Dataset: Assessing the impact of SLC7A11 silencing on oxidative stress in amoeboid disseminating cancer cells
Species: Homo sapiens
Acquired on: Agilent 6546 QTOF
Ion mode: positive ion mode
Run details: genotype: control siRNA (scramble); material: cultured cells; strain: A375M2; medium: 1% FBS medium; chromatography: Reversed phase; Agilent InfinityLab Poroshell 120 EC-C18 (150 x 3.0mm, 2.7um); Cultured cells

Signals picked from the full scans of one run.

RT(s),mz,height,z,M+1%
1179,235.131,6.6e4,1,17
1179,294.205,6.5e4,1,17
1179,203.105,5.8e4,1,19
1179,315.135,4.5e4,1,20
1179,340.392,3.0e4,1,34
1180,587.482,8.1e4,1,50
1180,277.178,4.3e4,1,19
1180,124.086,3.8e4,-,-
1181,607.239,5.4e4,1,40
1184,365.113,4.7e4,1,25
1185,381.144,8.0e4,1,27
1186,521.203,1.6e5,1,32
1187,554.438,3.5e4,-,-
1189,479.259,5.3e4,1,29
1189,399.235,4.6e4,1,24
1190,421.218,1.6e6,1,24
1190,497.212,8.7e4,1,29
1190,416.262,4.1e4,1,27
1191,489.207,2.2e6,1,27
1191,484.251,1.3e5,1,33
1191,505.181,3.9e4,1,27
1191,225.111,3.3e4,-,-
1191,467.225,2.9e4,1,32
1192,395.204,8.5e4,1,25
1192,365.134,7.9e4,1,26
1192,512.282,3.5e4,1,32
1194,293.173,3.2e4,1,17
1194,480.402,2.8e4,-,-
1196,593.290,3.4e4,-,-
1197,597.235,5.1e4,-,-
